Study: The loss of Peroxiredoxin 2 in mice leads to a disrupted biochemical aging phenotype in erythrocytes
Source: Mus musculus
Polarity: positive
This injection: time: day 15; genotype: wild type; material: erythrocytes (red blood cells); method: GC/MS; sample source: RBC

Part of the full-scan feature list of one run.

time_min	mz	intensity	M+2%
6.20	90.1	3.5e5	-
6.20	72.1	5.0e6	-
6.20	132.2	2.7e6	-
6.20	206.1	1.0e6	-
6.20	146.3	8.6e5	-
6.20	293.5	5.9e5	-
6.20	65.1	4.1e5	-
6.23	127.1	6.2e5	-
6.23	70.1	4.9e5	-
6.23	170.2	4.7e5	11
6.41	73.1	2.7e6	-
6.41	72.1	4.1e5	-
6.41	316.2	4.0e5	18
6.43	142.2	1.5e6	6
6.46	96.1	3.4e5	-
6.46	112.1	1.9e6	-
6.46	341.1	1.1e6	24
6.46	224.2	9.1e5	-
6.46	56.1	7.5e5	-
6.46	98.1	6.5e5	-
6.46	69.0	5.1e5	-
6.46	429.1	4.5e5	24
6.47	146.7	4.4e5	-
6.49	174.2	3.7e5	-
6.54	282.2	6.6e5	8
6.54	72.3	3.7e5	-
6.54	73.0	1.4e6	-
6.75	73.0	5.0e6	8
6.75	207.1	3.6e6	-
6.75	295.1	8.3e5	18
6.75	209.1	4.3e5	-
6.75	281.1	3.8e5	-
6.76	279.1	3.3e5	-
6.77	299.1	3.9e5	-
6.78	208.1	8.1e5	-
6.78	206.2	4.4e5	-
6.78	72.3	6.2e5	-
6.91	204.2	2.7e6	14
6.91	218.2	1.9e6	4
6.91	73.0	2.5e6	23
6.91	147.1	8.3e5	11
6.92	241.1	3.0e6	10
6.92	256.2	7.0e5	11
6.92	255.2	3.4e5	-
6.92	240.3	5.6e5	-
7.04	216.2	4.4e5	-
7.04	72.1	3.3e5	-
7.10	96.2	3.5e5	-
7.10	112.1	9.6e5	2
7.11	73.1	1.1e6	-
7.11	218.2	5.1e5	-
7.11	219.2	3.4e5	-
7.12	86.1	4.1e5	-
7.41	126.2	1.8e6	-
7.76	73.0	1.3e6	-
7.76	281.1	6.4e5	12
7.83	91.1	3.4e6	-
7.83	190.3	1.1e6	-
7.83	57.1	5.5e5	-
7.83	105.1	3.6e5	-
7.83	65.1	3.3e5	-
7.84	73.0	4.0e6	7
7.84	92.1	3.7e6	1
7.84	281.1	1.5e6	-
7.84	147.1	1.4e6	-
7.84	282.1	6.0e5	-
7.84	77.0	3.9e5	-
7.84	283.1	3.8e5	-
7.84	285.0	3.4e5	-
7.84	207.1	7.5e5	-
7.89	73.0	1.5e6	-
7.89	147.1	7.8e5	8
8.08	196.2	8.5e6	5
8.08	270.3	3.5e5	-
8.08	73.0	3.9e6	11
8.08	147.1	7.8e5	-
8.08	77.1	5.5e5	8
8.08	195.4	5.2e5	-
8.12	232.2	6.9e5	10
8.15	72.2	5.7e5	-
8.15	230.2	3.4e5	-
8.16	156.1	4.9e6	6
8.16	73.0	3.4e6	13
8.16	147.1	1.0e6	-
8.16	155.0	4.4e5	-
8.16	258.2	3.6e5	-
8.76	73.1	8.8e5	-
8.83	73.1	1.9e6	-
8.83	246.2	1.6e6	8
8.83	147.1	7.1e5	-
8.83	128.1	4.0e5	-
8.83	75.1	3.8e5	-
9.09	451.2	6.3e5	16
9.09	73.1	6.2e5	-
9.30	92.1	3.2e6	1
9.30	91.1	2.7e6	-
9.30	218.2	7.3e5	-
9.35	277.3	3.8e6	6
9.35	292.3	1.4e6	9
9.35	221.2	7.1e5	6
9.35	72.2	3.4e5	-
9.36	73.0	4.6e6	11
9.36	57.1	7.4e5	12
9.36	145.1	3.4e5	-
9.36	261.2	3.3e5	-
9.47	260.3	3.4e5	16
9.57	128.1	3.9e5	-
9.57	73.0	4.4e6	13
9.57	227.2	2.5e6	11
9.57	147.1	2.2e6	8
9.57	203.2	1.5e6	-
9.57	317.3	6.7e5	16
9.57	216.1	4.6e5	-
9.57	156.0	4.5e5	9
9.57	155.1	4.4e5	-
9.57	126.1	4.0e5	-
9.57	204.2	3.8e5	-
9.57	72.3	3.5e5	-
9.57	211.2	3.3e5	-
9.72	270.5	7.7e5	-
9.72	73.0	1.2e7	-
9.72	271.3	9.6e6	6
9.72	117.0	9.1e6	4
9.72	75.0	7.7e6	6
9.72	129.0	3.4e6	-
9.72	132.1	2.4e6	5
9.72	145.1	2.4e6	-
9.72	55.1	1.9e6	-
9.72	74.1	1.6e6	-
9.72	131.1	1.6e6	-
9.72	69.1	7.8e5	-
9.72	72.1	7.6e5	-
9.72	57.1	6.4e5	-
9.72	270.1	5.5e5	-
9.72	201.2	4.3e5	13
9.72	61.1	3.9e5	-
9.72	71.0	3.6e5	-
9.72	67.1	3.5e5	-
9.72	227.2	3.5e5	-
9.73	116.0	1.0e6	-
9.75	299.1	7.6e5	10
9.75	357.2	5.9e5	11
9.81	73.0	9.1e5	-
9.83	253.0	7.6e5	15
9.85	73.0	1.3e6	-
9.85	156.2	9.6e5	10
9.85	155.1	5.8e5	-
10.03	299.1	9.6e5	-
10.03	225.3	7.3e5	-
10.03	357.2	6.5e5	-
10.03	387.2	3.5e5	-
10.03	226.1	8.1e6	-
10.03	147.1	4.0e6	6
10.03	228.1	2.9e6	4
10.03	217.2	2.1e6	-
10.03	300.2	1.0e6	-
10.03	299.2	8.8e5	-
10.03	216.4	6.3e5	-
10.03	211.0	5.4e5	-
10.03	59.1	4.7e5	-
10.03	133.1	4.7e5	-
10.03	301.2	4.1e5	-
10.03	215.5	3.9e5	-
10.04	218.1	1.8e7	8
10.04	73.0	1.8e7	9
10.04	100.1	1.8e6	-
10.04	72.1	1.7e6	-
10.04	125.0	7.5e5	-
10.04	224.9	6.7e5	-
10.04	101.1	5.4e5	-
10.04	302.2	4.9e5	-
10.04	132.0	4.7e5	-
10.04	130.0	4.2e5	-
10.04	71.1	3.7e5	-
10.04	131.1	3.7e5	-
10.12	73.1	8.2e5	-
10.13	142.3	4.2e5	-
10.13	142.2	5.0e5	-
10.52	73.0	1.1e6	-
10.61	92.1	3.3e6	1
10.61	91.0	2.9e6	-
10.61	246.4	4.6e5	-
10.61	57.1	4.0e5	-
10.74	317.3	1.2e6	15
10.74	147.1	5.5e5	-
10.74	230.2	4.6e5	-
10.74	73.0	3.0e6	10
10.74	174.2	2.4e6	7
10.74	156.2	9.8e5	-
10.74	128.1	6.2e5	-
11.36	72.6	6.4e5	-
11.36	313.3	1.8e6	5
11.36	117.0	1.8e6	4
11.36	75.0	1.4e6	8
11.36	129.0	8.1e5	-
11.36	132.1	6.2e5	-
11.36	145.0	4.8e5	-
11.36	131.0	3.9e5	-
11.36	55.2	3.7e5	-
11.36	73.1	2.3e6	-
11.36	55.1	4.8e5	-
11.54	73.0	8.5e5	-
11.54	305.2	5.0e5	15
11.54	217.2	4.0e5	-
11.55	147.1	4.0e5	-
11.62	92.1	4.5e6	1
11.62	91.1	4.0e6	-
11.62	274.3	1.1e6	-
11.62	57.1	5.3e5	-
11.62	105.1	4.5e5	-
11.62	55.1	3.3e5	-
11.63	133.1	4.6e5	-
11.93	299.1	1.3e6	11
11.93	73.1	1.2e6	-
11.93	211.1	6.3e5	-
11.93	297.1	4.6e5	-
12.02	73.1	9.4e5	-
12.02	147.1	4.2e5	-
12.07	75.0	4.9e5	-
12.07	117.0	4.4e5	14
12.15	117.0	1.5e6	4
12.15	341.3	1.2e6	8
12.15	129.0	6.0e5	-
12.16	73.0	2.0e6	-
12.16	75.1	1.1e6	9
12.16	132.1	5.5e5	-
12.16	145.1	5.0e5	-
12.16	55.1	4.4e5	-
12.41	302.2	3.8e5	-
12.42	92.1	3.8e6	2
12.42	91.1	2.8e6	-
12.42	57.1	4.4e5	-
12.42	55.1	3.3e5	-
12.59	73.0	7.2e5	-
12.59	75.0	4.4e5	-
13.07	330.4	7.1e5	2
13.07	92.1	4.5e6	1
13.07	91.1	2.7e6	-
13.07	57.1	4.8e5	-
13.07	133.1	4.6e5	-
13.07	55.1	4.2e5	-
13.07	105.0	3.5e5	-
13.26	147.1	3.5e5	-
13.37	73.1	9.6e5	28
13.95	72.7	3.3e5	-
14.21	72.6	3.6e5	-
14.26	206.5	3.5e5	-
14.38	206.4	4.7e5	-
14.45	72.5	6.5e5	-
14.49	340.7	3.7e5	-
14.49	206.5	3.7e5	-
14.52	72.5	4.1e5	-
14.57	206.4	4.2e5	-
14.66	206.3	3.3e5	-
14.71	374.5	1.9e6	6
14.71	359.4	1.6e6	-
14.71	358.3	4.3e5	-
14.71	449.5	3.7e5	20
14.72	333.4	2.1e6	-
14.72	373.4	1.3e6	-
14.72	76.1	1.1e6	-
14.72	125.2	1.1e6	-
14.72	151.2	9.9e5	-
14.72	150.2	8.7e5	-
14.72	261.3	8.5e5	15
14.72	124.2	8.2e5	-
14.72	113.1	7.8e5	-
14.72	72.1	6.9e5	-
14.72	166.2	6.8e5	-
14.72	332.4	6.5e5	-
14.72	126.2	6.5e5	-
14.72	112.1	6.0e5	-
14.72	260.3	5.8e5	-
14.72	139.2	5.7e5	-
14.72	164.2	5.6e5	-
14.72	152.2	5.6e5	-
14.72	220.3	5.0e5	-
14.72	218.3	4.9e5	-
14.72	138.2	4.5e5	-
14.72	167.2	4.3e5	-
14.72	192.2	4.2e5	-
14.72	464.5	4.2e5	12
14.72	372.4	3.7e5	-
14.72	98.2	3.5e5	-
14.72	343.3	3.3e5	-
14.72	165.2	8.7e5	-
14.72	99.1	4.3e5	-
14.72	153.2	4.2e5	-
14.72	127.4	8.8e5	-
14.72	177.1	7.6e5	-
14.72	328.0	7.3e5	-
14.72	191.3	6.8e5	-
14.72	221.2	5.3e5	-
14.72	366.7	5.1e5	-
14.73	129.0	2.4e7	18
14.73	73.0	1.5e7	-
14.73	329.4	1.4e7	4
14.73	368.4	8.7e6	4
14.73	75.0	8.3e6	-
14.73	95.1	6.5e6	29
14.73	119.1	6.0e6	-
14.73	121.1	5.8e6	-
14.73	353.4	5.7e6	6
14.73	145.1	5.5e6	-
14.73	57.1	5.3e6	8
14.73	55.1	5.3e6	-
14.73	81.1	5.2e6	-
14.73	107.1	5.0e6	-
14.73	69.1	4.9e6	-
14.73	105.1	4.5e6	-
14.73	133.1	4.1e6	-
14.73	71.1	4.1e6	-
14.73	93.1	3.9e6	-
14.73	328.4	3.9e6	-
14.73	120.1	3.7e6	-
14.73	159.1	3.5e6	-
14.73	91.1	3.5e6	-
14.73	109.1	3.5e6	-
14.73	147.1	3.4e6	-
14.73	247.3	3.2e6	6
14.73	67.1	3.2e6	-
14.73	143.2	3.0e6	-
14.73	213.2	3.0e6	-
14.73	135.2	2.9e6	-
14.73	255.3	2.8e6	7
14.73	79.1	2.7e6	-
14.73	161.2	2.7e6	-
14.73	160.2	2.5e6	-
14.73	117.1	2.4e6	-
14.73	83.1	2.2e6	-
14.73	458.5	2.2e6	11
14.73	146.2	2.0e6	-
14.73	163.2	1.9e6	-
14.73	123.1	1.9e6	-
14.73	275.3	1.7e6	6
14.73	149.2	1.7e6	-
14.73	132.1	1.7e6	-
14.73	173.2	1.7e6	-
14.73	203.2	1.6e6	-
14.73	217.3	1.6e6	-
14.73	144.2	1.4e6	-
14.73	108.2	1.4e6	-
14.73	111.1	1.4e6	-
14.73	175.2	1.4e6	-
14.73	118.2	1.4e6	-
14.73	106.2	1.4e6	-
14.73	219.2	1.3e6	-
14.73	94.2	1.3e6	-
14.73	201.2	1.3e6	-
14.73	134.2	1.3e6	-
14.73	157.1	1.3e6	-
14.73	122.2	1.3e6	-
14.73	148.2	1.2e6	-
14.73	158.1	1.2e6	-
14.73	215.2	1.2e6	-
14.73	443.5	1.2e6	9
14.73	77.0	1.2e6	-
14.73	367.4	1.1e6	-
14.73	199.2	1.1e6	-
14.73	92.1	1.1e6	-
14.73	193.2	1.1e6	-
14.73	56.2	1.1e6	-
14.73	155.1	1.0e6	-
14.73	127.1	1.0e6	-
14.73	185.2	1.0e6	-
14.73	189.3	1.0e6	-
14.73	327.0	1.0e6	-
14.73	326.2	9.9e5	-
14.73	177.3	9.8e5	-
14.73	233.3	9.8e5	23
14.73	70.2	9.6e5	-
14.73	110.2	9.5e5	-
14.73	214.2	9.3e5	-
14.73	205.2	9.0e5	-
14.73	115.1	8.9e5	-
14.73	171.2	8.9e5	-
14.73	137.2	8.8e5	-
14.73	104.1	8.8e5	-
14.73	142.2	8.6e5	-
14.73	301.4	8.4e5	29
14.73	259.3	8.3e5	-
14.73	245.3	8.1e5	-
14.73	162.2	7.9e5	-
14.73	187.2	7.5e5	-
14.73	274.3	7.5e5	-
14.73	174.2	7.4e5	-
14.73	85.2	7.4e5	-
14.73	206.3	7.4e5	-
14.73	273.3	7.2e5	-
14.73	246.3	7.2e5	-
14.73	227.2	7.2e5	-
14.73	103.1	7.0e5	-
14.73	80.2	6.5e5	-
14.73	325.0	6.5e5	-
14.73	68.2	6.2e5	-
14.73	172.2	6.2e5	-
14.73	169.1	6.2e5	-
14.73	136.2	6.1e5	-
14.73	200.3	6.1e5	-
14.73	156.2	6.0e5	-
